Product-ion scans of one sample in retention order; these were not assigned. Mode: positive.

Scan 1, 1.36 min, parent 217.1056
137.002 <100> | 217.104 <49> | 146.006 <48> | 97.993 <45> | 176.009 <37> | 138.002 <32> | 178.949 <31> | 107.000 <25> | 147.002 <21> | 138.999 <13>
215.130 <13> | 134.959 <11> | 215.093 <11> | 177.001 <9> | 142.952 <8> | 99.017 <8> | 135.052 <8> | 159.112 <8> | 116.004 <7> | 155.095 <7>
108.993 <7> | 140.994 <7> | 160.110 <7> | 138.057 <6> | 140.009 <6> | 161.964 <6> | 98.989 <6> | 153.023 <6> | 176.947 <6> | 177.089 <6>
115.097 <6> | 142.049 <6> | 197.119 <6> | 107.996 <6> | 137.060 <6> | 197.074 <6>

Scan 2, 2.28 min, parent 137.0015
97.994 <100> | 107.000 <67> | 116.005 <13> | 113.006 <10> | 125.009 <9> | 107.997 <8> | 121.040 <7> | 89.946 <7> | 100.004 <7> | 116.963 <7>
116.930 <7> | 119.976 <6> | 109.871 <6> | 134.978 <6> | 118.943 <6> | 98.960 <5> | 92.012 <5>

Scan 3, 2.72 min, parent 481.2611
481.263 <100> | 479.183 <14> | 346.331 <11> | 182.009 <11> | 412.167 <11> | 195.100 <10> | 357.114 <10> | 249.074 <10> | 397.019 <10> | 266.156 <9>
203.115 <9> | 287.102 <9> | 322.938 <9> | 286.109 <9> | 403.106 <8> | 327.072 <8> | 382.423 <8> | 401.243 <8> | 297.024 <8> | 317.156 <8>
358.123 <8> | 183.108 <8> | 305.156 <8> | 341.021 <8> | 394.125 <8> | 453.005 <8> | 460.354 <8> | 479.366 <8> | 182.933 <7> | 263.132 <7>
265.079 <7> | 358.044 <7> | 367.086 <7> | 239.121 <7> | 273.884 <7> | 345.073 <7>

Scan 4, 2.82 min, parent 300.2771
300.278 <100> | 240.989 <6> | 140.143 <4> | 263.731 <4> | 162.974 <3> | 239.241 <2> | 141.147 <2> | 220.930 <2> | 220.102 <2> | 171.130 <2>
258.257 <2> | 137.987 <2> | 168.960 <2> | 212.076 <2> | 248.051 <2> | 291.762 <2> | 292.271 <2> | 298.183 <2> | 199.074 <2> | 209.158 <2>
253.060 <2> | 135.077 <2> | 163.000 <2> | 251.208 <2> | 257.249 <2> | 135.981 <1> | 219.104 <1> | 223.950 <1> | 135.117 <1> | 231.110 <1>
180.983 <1> | 239.102 <1> | 259.067 <1> | 280.158 <1> | 203.913 <1>

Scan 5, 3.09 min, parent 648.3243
630.313 <100> | 632.314 <52> | 631.314 <30> | 648.322 <22> | 628.304 <11> | 633.317 <8> | 244.133 <8> | 280.111 <8> | 264.156 <7> | 562.307 <6>
299.154 <6> | 198.110 <6> | 312.139 <5> | 224.048 <5> | 645.302 <4> | 245.130 <4> | 634.324 <4> | 124.038 <4> | 598.275 <4> | 629.306 <4>
282.108 <4> | 143.061 <4> | 441.213 <4> | 230.104 <4> | 193.098 <3> | 564.333 <3> | 211.057 <3> | 325.192 <3> | 395.181 <3> | 215.066 <3>
597.157 <3> | 136.983 <3> | 218.977 <3> | 246.080 <3> | 332.162 <3> | 119.086 <3>

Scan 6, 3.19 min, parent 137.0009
97.994 <100> | 106.999 <65> | 116.005 <44> | 105.981 <10> | 129.042 <7> | 90.982 <6> | 115.981 <6> | 121.049 <6> | 135.112 <6> | 108.993 <5>
118.024 <5> | 104.010 <5> | 99.986 <5> | 100.004 <5> | 117.008 <5> | 44.944 <5> | 110.013 <5> | 98.997 <4> | 111.001 <4> | 122.093 <4>
48.926 <4> | 120.048 <4> | 57.061 <4> | 107.087 <4> | 119.084 <4> | 114.991 <3>

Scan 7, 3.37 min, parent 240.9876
162.974 <100> | 180.984 <29> | 153.030 <15> | 163.982 <14> | 231.120 <13> | 174.800 <12> | 182.092 <12> | 201.039 <11> | 164.048 <11> | 184.066 <11>
152.079 <11> | 221.201 <11> | 185.053 <10> | 175.962 <10> | 147.115 <9> | 162.951 <9> | 159.104 <9> | 175.076 <9> | 154.041 <8> | 173.023 <8>
111.040 <8> | 167.999 <8> | 184.034 <8> | 149.102 <8> | 167.038 <8> | 240.990 <8> | 84.960 <8> | 110.971 <8> | 163.116 <8> | 123.043 <7>
177.036 <7> | 220.952 <7> | 116.969 <7> | 160.952 <7> | 201.186 <7> | 221.936 <7>

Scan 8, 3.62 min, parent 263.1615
263.162 <100> | 261.132 <35> | 167.000 <11> | 121.103 <11> | 167.110 <10> | 200.131 <9> | 261.230 <9> | 205.094 <9> | 141.074 <8> | 135.080 <8>
181.958 <8> | 246.161 <7> | 166.026 <7> | 188.120 <7> | 229.085 <7> | 129.046 <7> | 130.086 <7> | 201.135 <7> | 247.099 <7> | 129.078 <7>
168.095 <7> | 151.073 <7> | 155.018 <7> | 178.086 <7> | 181.055 <7> | 186.937 <7> | 183.111 <7> | 211.072 <7> | 217.094 <7> | 225.074 <7>
219.092 <6> | 245.219 <6> | 180.977 <6> | 244.245 <6> | 109.103 <6> | 151.013 <6>

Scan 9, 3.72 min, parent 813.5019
211.065 <100> | 279.126 <93> | 555.320 <85> | 297.137 <53> | 229.074 <39> | 451.237 <26> | 383.174 <15> | 556.327 <15> | 212.068 <14> | 239.097 <13>
519.299 <13> | 280.130 <12> | 315.144 <12> | 452.243 <11> | 257.106 <11> | 417.223 <10> | 243.089 <9> | 247.084 <9> | 371.173 <6> | 295.119 <6>
298.142 <6> | 303.153 <6> | 285.144 <6> | 557.335 <6> | 281.127 <5> | 225.078 <5> | 537.305 <5> | 193.052 <5> | 261.114 <5> | 423.227 <5>
199.061 <5> | 353.167 <5> | 211.020 <4> | 401.220 <4> | 418.229 <4> | 215.058 <4>

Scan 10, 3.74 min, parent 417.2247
417.224 <100> | 119.085 <44> | 257.114 <16> | 385.198 <14> | 357.208 <14> | 217.082 <13> | 135.083 <12> | 400.219 <12> | 303.156 <11> | 215.102 <11>
211.061 <9> | 120.086 <9> | 245.117 <8> | 369.167 <8> | 399.215 <8> | 325.185 <8> | 401.240 <8> | 371.185 <8> | 339.196 <8> | 373.200 <7>
281.181 <7> | 242.125 <7> | 415.294 <6> | 398.234 <6> | 283.134 <6> | 343.181 <6> | 231.095 <6> | 415.211 <6> | 286.147 <6> | 219.097 <6>
279.118 <6> | 218.086 <6> | 401.212 <6> | 229.070 <5> | 326.109 <5> | 283.170 <5>

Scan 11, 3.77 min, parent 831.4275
437.194 <100> | 438.198 <37> | 417.226 <10> | 439.202 <10> | 577.302 <7> | 418.228 <5> | 437.252 <4> | 405.145 <3> | 396.172 <3> | 285.144 <2>
829.303 <2> | 831.431 <2> | 167.085 <2> | 463.268 <2> | 135.082 <2> | 279.131 <2> | 420.245 <2> | 437.418 <2> | 236.923 <2> | 473.217 <2>

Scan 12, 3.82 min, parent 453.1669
453.169 <100> | 211.063 <14> | 279.132 <11> | 451.246 <10> | 229.073 <9> | 297.141 <8> | 289.078 <7> | 246.127 <7> | 357.137 <6> | 369.196 <6>
181.052 <6> | 451.208 <6> | 56.066 <6> | 219.119 <6> | 376.940 <6> | 296.928 <6> | 375.203 <6> | 379.127 <6> | 145.107 <6> | 325.132 <6>
351.225 <6> | 167.033 <5> | 168.071 <5> | 407.157 <5> | 211.153 <5> | 218.042 <5> | 236.087 <5> | 421.669 <5> | 437.217 <5> | 335.998 <5>
373.156 <5> | 161.096 <5> | 164.995 <5> | 269.122 <5> | 275.101 <5> | 312.164 <5>

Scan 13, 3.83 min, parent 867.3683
453.168 <100> | 454.168 <41> | 455.166 <23> | 437.189 <14> | 632.159 <6> | 449.108 <6> | 420.329 <5> | 438.198 <5> | 450.199 <4> | 297.138 <4>
545.414 <4> | 655.948 <4> | 566.134 <4> | 181.017 <4> | 313.065 <4> | 588.532 <4> | 149.097 <4> | 436.178 <3> | 478.208 <3> | 299.086 <3>
359.209 <3> | 506.186 <3> | 295.079 <3> | 357.201 <3> | 769.065 <3> | 863.411 <3> | 242.097 <3> | 246.071 <3> | 319.081 <3> | 381.207 <3>
439.188 <3> | 733.144 <3> | 173.914 <3> | 297.114 <3> | 327.148 <3> | 662.059 <3>

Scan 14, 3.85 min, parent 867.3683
453.169 <100> | 454.172 <28> | 455.170 <20> | 437.196 <9> | 391.204 <3> | 456.166 <3> | 359.153 <2> | 426.144 <2> | 396.136 <2> | 563.150 <2>
430.122 <2> | 438.192 <2> | 450.276 <2> | 268.056 <2> | 441.143 <2> | 737.397 <2> | 399.232 <2> | 455.231 <2> | 191.126 <2>

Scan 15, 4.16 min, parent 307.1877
206.128 <100> | 307.187 <47> | 247.129 <39> | 305.158 <33> | 207.098 <25> | 218.088 <11> | 207.132 <10> | 107.045 <9> | 147.084 <8> | 217.082 <7>
248.142 <7> | 235.134 <7> | 219.133 <7> | 305.254 <7> | 289.174 <7> | 220.141 <5> | 171.075 <5> | 195.101 <5> | 222.117 <5> | 125.060 <4>
230.959 <4> | 249.189 <4> | 266.282 <4> | 149.092 <4> | 197.023 <4> | 266.210 <4> | 267.899 <4> | 221.121 <4> | 305.210 <4> | 145.061 <4>
192.114 <4> | 193.082 <4> | 269.106 <4> | 165.051 <4> | 168.079 <4> | 205.103 <4>

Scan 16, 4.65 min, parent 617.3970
331.187 <100> | 309.202 <25> | 239.100 <13> | 310.210 <10> | 332.190 <10> | 342.096 <10> | 251.196 <10> | 315.148 <9> | 333.204 <9> | 145.025 <8>
351.126 <8> | 263.084 <8> | 325.175 <8> | 514.265 <8> | 215.110 <8> | 348.186 <7> | 465.017 <7> | 329.146 <7> | 600.280 <7> | 275.074 <7>
334.180 <7> | 529.281 <7> | 247.090 <7> | 285.130 <7> | 313.184 <7> | 330.877 <7> | 334.264 <7> | 345.169 <7> | 291.195 <7> | 374.171 <7>
187.076 <6> | 231.093 <6> | 243.087 <6> | 314.190 <6> | 173.055 <6> | 185.134 <6>

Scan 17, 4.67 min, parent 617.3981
331.186 <100> | 309.200 <29> | 332.191 <15> | 313.174 <10> | 233.107 <7> | 310.208 <7> | 165.048 <6> | 240.098 <6> | 333.200 <5> | 173.059 <5>
335.185 <5> | 245.114 <5> | 311.161 <5> | 309.163 <4> | 145.027 <4> | 235.133 <4> | 461.239 <4> | 302.178 <4> | 249.999 <4> | 103.984 <4>
160.045 <4> | 251.186 <4> | 139.116 <4> | 161.013 <4> | 247.068 <4> | 314.186 <4> | 406.201 <4> | 56.896 <4> | 206.096 <4> | 311.205 <4>
484.163 <4> | 153.121 <4> | 259.105 <4> | 317.660 <4> | 373.175 <4> | 373.971 <4>

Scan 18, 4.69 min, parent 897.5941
239.095 <100> | 307.159 <68> | 611.381 <60> | 325.169 <44> | 257.107 <31> | 612.386 <24> | 507.303 <23> | 308.161 <18> | 331.186 <15> | 439.237 <15>
508.301 <13> | 240.099 <12> | 343.179 <11> | 613.384 <8> | 326.170 <7> | 575.361 <7> | 617.398 <6> | 313.171 <5> | 329.159 <5> | 227.096 <5>
275.120 <5> | 243.087 <5> | 241.109 <4> | 323.154 <4> | 271.121 <4> | 269.109 <4> | 265.148 <4> | 391.218 <4> | 255.093 <4> | 258.113 <4>
253.113 <4> | 341.165 <4> | 495.307 <3> | 259.117 <3> | 225.086 <3> | 281.117 <3>

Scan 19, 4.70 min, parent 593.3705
309.205 <100> | 235.131 <13> | 310.208 <12> | 236.134 <3> | 239.094 <3> | 307.159 <3> | 194.128 <3>

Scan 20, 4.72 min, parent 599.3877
309.203 <100> | 310.206 <96> | 235.130 <28> | 313.174 <19> | 311.208 <18> | 236.136 <14> | 314.181 <7> | 121.064 <6> | 194.127 <5> | 312.210 <4>
223.129 <2> | 264.164 <2> | 382.462 <2> | 292.204 <2> | 317.213 <2> | 237.133 <2> | 311.153 <2>

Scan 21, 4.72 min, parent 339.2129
235.129 <100> | 337.278 <21> | 291.193 <18> | 319.269 <18> | 339.216 <15> | 247.168 <13> | 322.281 <13> | 107.087 <11> | 113.065 <10> | 239.096 <10>
89.121 <10> | 247.140 <9> | 163.113 <9> | 321.277 <9> | 209.084 <9> | 109.098 <9> | 165.125 <9> | 177.163 <9> | 207.111 <8> | 138.111 <8>
332.693 <8> | 296.075 <8> | 323.286 <8> | 137.139 <8> | 109.858 <8> | 278.146 <7> | 226.178 <7> | 337.240 <7> | 105.070 <7> | 159.114 <7>
166.078 <7> | 171.132 <7> | 225.050 <7> | 236.129 <7> | 292.204 <7> | 337.200 <7>

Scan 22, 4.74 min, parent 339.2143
235.130 <100> | 291.192 <30> | 339.211 <29> | 321.278 <28> | 239.092 <17> | 121.061 <16> | 337.272 <14> | 165.173 <11> | 221.183 <11> | 281.155 <11>
268.228 <11> | 319.266 <11> | 337.356 <11> | 165.127 <10> | 233.190 <10> | 175.147 <10> | 177.128 <10> | 249.146 <10> | 126.135 <10> | 135.119 <10>
147.118 <10> | 194.142 <9> | 273.080 <9> | 293.188 <9> | 223.120 <9> | 153.126 <9> | 157.117 <9> | 215.054 <9> | 223.168 <9> | 242.153 <9>
109.107 <9> | 197.157 <9> | 253.127 <9> | 301.255 <9> | 223.209 <9> | 240.106 <9>

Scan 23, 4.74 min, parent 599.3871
309.204 <100> | 310.206 <80> | 313.175 <29> | 235.131 <28> | 236.133 <14> | 311.209 <13> | 314.177 <7> | 194.127 <4> | 312.214 <4> | 292.197 <3>
291.189 <3> | 237.137 <3> | 121.061 <3> | 333.207 <2> | 522.259 <2>

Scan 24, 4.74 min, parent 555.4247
291.191 <100> | 555.423 <63> | 251.200 <43> | 269.208 <20> | 233.189 <15> | 183.138 <13> | 469.347 <12> | 252.207 <12> | 483.361 <12> | 177.130 <9>
150.095 <9> | 223.224 <9> | 252.269 <9> | 271.068 <9> | 109.100 <8> | 288.105 <8> | 113.095 <8> | 149.128 <8> | 237.287 <8> | 448.732 <8>
289.147 <8> | 140.113 <8> | 153.050 <8> | 195.142 <8> | 310.202 <8> | 107.086 <7> | 165.132 <7> | 191.107 <7> | 480.225 <7> | 539.453 <7>
236.062 <7> | 123.076 <7> | 169.121 <7> | 281.055 <7> | 453.378 <7> | 137.144 <7>

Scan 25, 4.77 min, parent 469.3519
251.199 <100> | 269.210 <59> | 469.348 <40> | 451.337 <33> | 183.138 <30> | 433.331 <25> | 165.125 <17> | 267.072 <17> | 201.140 <14> | 270.214 <13>
252.205 <13> | 163.112 <12> | 284.066 <12> | 233.185 <11> | 253.211 <11> | 177.127 <10> | 235.214 <9> | 285.147 <9> | 166.134 <9> | 109.105 <9>
175.152 <9> | 184.098 <9> | 191.178 <8> | 199.134 <8> | 448.210 <8> | 137.125 <8> | 291.201 <8> | 453.340 <8> | 467.209 <8> | 135.116 <8>
148.143 <8> | 151.147 <8> | 203.101 <8> | 209.047 <8> | 123.119 <8> | 369.244 <8>

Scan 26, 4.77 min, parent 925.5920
639.382 <100> | 640.387 <46> | 313.174 <44> | 922.008 <40> | 331.184 <37> | 353.168 <28> | 245.111 <25> | 239.094 <25> | 307.155 <20> | 325.170 <16>
611.381 <16> | 612.385 <15> | 211.069 <14> | 257.112 <14> | 233.116 <14> | 355.192 <11> | 641.393 <11> | 637.333 <10> | 354.171 <10> | 241.082 <9>
606.322 <8> | 227.110 <8> | 924.020 <7> | 357.153 <7> | 627.369 <7> | 923.014 <7> | 636.397 <7> | 642.386 <7> | 314.171 <6> | 357.272 <6>
384.193 <6> | 635.365 <6> | 790.993 <6> | 310.134 <6> | 312.098 <6> | 612.439 <6>

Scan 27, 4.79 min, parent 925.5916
639.381 <100> | 353.166 <31> | 640.387 <30> | 331.185 <27> | 313.176 <25> | 922.009 <17> | 257.111 <15> | 239.094 <14> | 641.393 <13> | 245.113 <13>
923.014 <12> | 307.162 <11> | 325.170 <10> | 233.112 <9> | 354.177 <8> | 611.381 <7> | 216.109 <7> | 332.191 <6> | 924.023 <6> | 612.390 <6>
621.352 <6> | 355.188 <5> | 229.082 <5> | 314.177 <5> | 231.103 <5> | 642.390 <5> | 643.396 <5> | 291.122 <4> | 356.186 <4> | 298.189 <4>
643.352 <4> | 789.982 <4> | 246.119 <4> | 467.227 <4> | 201.095 <4> | 351.180 <4>

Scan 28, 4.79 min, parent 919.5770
633.366 <100> | 639.378 <87> | 529.279 <63> | 634.373 <51> | 331.184 <40> | 313.174 <40> | 347.157 <40> | 461.216 <31> | 635.370 <27> | 353.175 <22>
307.160 <21> | 239.098 <21> | 245.108 <20> | 547.299 <19> | 637.358 <19> | 257.107 <18> | 501.251 <18> | 291.123 <18> | 598.332 <18> | 343.133 <18>
279.122 <18> | 433.188 <17> | 261.076 <16> | 279.086 <16> | 309.197 <14> | 790.001 <14> | 458.216 <13> | 517.290 <13> | 172.996 <13> | 326.148 <12>
379.181 <12> | 636.379 <12> | 144.994 <12> | 565.244 <12> | 201.025 <11> | 241.024 <11>

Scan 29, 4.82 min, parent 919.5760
633.361 <100> | 634.372 <60> | 639.384 <54> | 313.175 <52> | 331.185 <46> | 529.275 <34> | 461.220 <26> | 307.156 <22> | 348.161 <20> | 291.129 <19>
325.129 <18> | 636.367 <18> | 635.383 <17> | 347.155 <17> | 257.043 <16> | 345.136 <15> | 273.088 <15> | 325.170 <14> | 295.083 <14> | 677.962 <14>
261.081 <14> | 433.181 <13> | 634.426 <13> | 251.096 <13> | 527.262 <12> | 637.355 <11> | 311.237 <11> | 366.099 <11> | 501.255 <11> | 515.218 <11>
298.075 <11> | 341.126 <10> | 366.160 <10> | 173.015 <10> | 257.072 <10> | 278.076 <10>

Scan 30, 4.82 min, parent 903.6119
331.186 <100> | 617.400 <50> | 313.175 <23> | 332.188 <18> | 257.112 <18> | 618.404 <15> | 245.112 <11> | 613.388 <6> | 615.378 <5> | 239.096 <5>
216.111 <5> | 307.159 <5> | 619.400 <4> | 612.389 <4> | 217.081 <4> | 308.162 <3> | 258.114 <3> | 243.090 <3> | 188.079 <3> | 311.152 <3>
621.373 <3> | 314.178 <3> | 333.188 <3> | 240.100 <3> | 326.171 <2> | 231.098 <2> | 611.385 <2>

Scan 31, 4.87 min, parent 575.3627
291.193 <100> | 289.177 <71> | 309.203 <29> | 292.196 <24> | 290.182 <11> | 310.208 <8> | 235.131 <6> | 293.206 <5> | 463.304 <4> | 309.281 <4>
175.168 <3> | 236.130 <3> | 166.060 <3> | 49.973 <3> | 490.221 <3> | 303.155 <3> | 275.197 <3> | 491.302 <3> | 147.118 <3> | 207.098 <3>
179.027 <2> | 187.133 <2> | 235.204 <2> | 359.285 <2> | 190.167 <2> | 425.216 <2> | 309.995 <2> | 316.182 <2> | 332.213 <2> | 307.132 <2>
340.144 <2> | 493.298 <2> | 171.101 <2> | 251.196 <2> | 269.211 <2> | 293.236 <2>

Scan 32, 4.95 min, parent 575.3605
291.194 <100> | 309.204 <19> | 292.195 <15> | 289.154 <8> | 207.099 <6> | 310.207 <5> | 305.084 <3> | 325.174 <3> | 307.163 <3> | 311.209 <2>

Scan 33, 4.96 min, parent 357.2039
270.159 <100> | 357.199 <51> | 229.120 <42> | 271.166 <27> | 149.058 <15> | 243.080 <14> | 269.149 <14> | 311.159 <14> | 190.093 <13> | 339.161 <12>
189.090 <11> | 216.111 <10> | 230.121 <9> | 175.071 <9> | 355.274 <8> | 241.115 <8> | 324.099 <7> | 323.222 <6> | 355.195 <6> | 261.108 <6>
197.102 <6> | 159.077 <6> | 257.104 <6> | 211.066 <6> | 235.097 <6> | 141.019 <5> | 299.164 <5> | 173.091 <5> | 211.114 <5> | 231.129 <5>
285.174 <5> | 213.072 <5> | 272.171 <5> | 283.194 <5> | 354.236 <5> | 119.092 <5>

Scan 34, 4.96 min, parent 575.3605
291.194 <100> | 292.195 <23> | 309.202 <20> | 289.154 <17> | 207.101 <7> | 290.158 <5> | 293.201 <3> | 153.087 <3> | 169.046 <3> | 169.134 <3>
181.054 <3> | 282.231 <3> | 112.970 <3> | 235.216 <3> | 135.117 <2> | 433.273 <2> | 305.168 <2> | 310.202 <2> | 307.157 <2> | 352.219 <2>
119.086 <2> | 246.949 <2> | 489.199 <2> | 573.388 <2> | 195.081 <2> | 252.298 <2> | 537.420 <2> | 543.408 <2> | 295.086 <2> | 505.273 <2>

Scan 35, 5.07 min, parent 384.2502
309.204 <100> | 207.098 <51> | 229.071 <13> | 366.240 <13> | 211.060 <10> | 310.180 <9> | 159.082 <8> | 111.074 <7> | 198.087 <7> | 177.128 <7>
185.089 <6> | 325.160 <6> | 284.167 <6> | 165.089 <6> | 287.049 <6> | 214.996 <5> | 218.236 <5> | 267.060 <5> | 307.164 <5> | 295.203 <5>
339.179 <5> | 382.284 <5> | 183.068 <5> | 247.084 <5> | 314.158 <5> | 207.032 <5> | 121.064 <5> | 247.209 <5> | 308.704 <5> | 370.143 <5>
217.079 <5> | 255.065 <5> | 213.092 <4> | 349.104 <4> | 235.143 <4> | 248.280 <4>

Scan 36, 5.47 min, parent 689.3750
357.205 <100> | 191.069 <43> | 358.204 <24> | 231.100 <20> | 179.066 <14> | 355.170 <12> | 195.031 <11> | 167.074 <11> | 340.228 <10> | 379.223 <9>
339.190 <9> | 651.307 <9> | 259.108 <9> | 245.057 <9> | 352.260 <9> | 494.203 <9> | 503.672 <8> | 271.104 <8> | 230.131 <8> | 373.205 <8>
247.071 <8> | 209.113 <8> | 213.127 <8> | 340.974 <8> | 501.179 <8> | 532.063 <8> | 597.065 <8> | 187.075 <7> | 341.202 <7> | 361.176 <7>
613.932 <7> | 285.009 <7> | 349.170 <7> | 109.036 <7> | 188.079 <7> | 223.177 <7>

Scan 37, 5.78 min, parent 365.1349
365.138 <100> | 286.314 <9> | 363.254 <8> | 307.819 <6> | 327.196 <6> | 136.939 <5> | 140.854 <5> | 187.073 <5> | 349.209 <5> | 187.002 <5>
226.948 <5> | 125.131 <5> | 322.127 <5> | 316.873 <5> | 345.243 <5> | 157.099 <5> | 363.294 <4> | 197.116 <4> | 287.201 <4> | 286.897 <4>
207.100 <4> | 235.131 <4> | 283.013 <4> | 350.160 <4> | 149.130 <4> | 159.964 <4> | 249.215 <4> | 267.056 <4> | 137.095 <4> | 341.250 <4>
211.109 <4> | 237.079 <4> | 297.182 <4> | 351.178 <4> | 189.095 <4> | 286.142 <4>

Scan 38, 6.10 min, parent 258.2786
258.279 <100> | 256.300 <58> | 256.269 <7> | 135.119 <4> | 209.093 <4> | 256.227 <4> | 120.026 <4> | 170.028 <4> | 183.119 <4> | 231.122 <4>
147.981 <4> | 142.035 <4> | 224.072 <4> | 124.009 <3> | 180.947 <3> | 227.926 <3> | 205.060 <3> | 223.141 <3> | 226.082 <3> | 197.163 <3>
101.954 <3> | 133.981 <3> | 161.002 <3> | 162.133 <3> | 188.986 <3> | 197.015 <3> | 157.994 <3> | 227.140 <3> | 219.915 <3> | 131.107 <3>
187.988 <3> | 243.067 <3> | 229.048 <3> | 227.011 <3>

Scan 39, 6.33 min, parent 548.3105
548.309 <100> | 546.402 <31> | 155.075 <28> | 530.373 <27> | 156.076 <26> | 153.059 <26> | 188.109 <26> | 154.069 <25> | 247.212 <25> | 193.049 <24>
202.897 <24> | 210.148 <23> | 235.155 <23> | 255.071 <23> | 473.488 <23> | 480.164 <23> | 182.153 <22> | 530.249 <21> | 183.068 <21> | 211.158 <20>
421.215 <20> | 545.284 <20> | 425.215 <19> | 278.073 <19> | 223.215 <18> | 279.036 <18> | 403.218 <18> | 208.112 <18> | 398.897 <18> | 416.224 <18>
465.243 <17> | 529.362 <16>

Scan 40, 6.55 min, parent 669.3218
669.328 <100> | 595.290 <21> | 651.286 <15> | 597.302 <11> | 609.300 <10> | 505.213 <9> | 598.297 <9> | 624.282 <9> | 420.228 <9> | 591.257 <8>
378.286 <8> | 430.105 <8> | 330.935 <7> | 396.241 <7> | 386.185 <7> | 362.953 <7> | 363.157 <7> | 584.421 <7> | 443.096 <6> | 450.218 <6>
188.046 <6> | 315.221 <6> | 563.262 <6> | 179.088 <6> | 575.248 <6> | 592.263 <6> | 133.061 <6> | 362.320 <6> | 422.225 <6> | 626.078 <6>
605.229 <6> | 249.175 <6> | 479.937 <6> | 535.257 <6> | 647.073 <6> | 339.256 <5>

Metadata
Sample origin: Cyanobacteria
MS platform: maXis
Study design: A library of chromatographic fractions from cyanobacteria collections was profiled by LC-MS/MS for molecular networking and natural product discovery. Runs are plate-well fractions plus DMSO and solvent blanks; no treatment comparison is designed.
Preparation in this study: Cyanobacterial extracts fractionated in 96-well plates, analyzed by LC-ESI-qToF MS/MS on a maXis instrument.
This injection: method: LC-ESI-qToF MS/MS, maXis
Study: Cyanobacteria
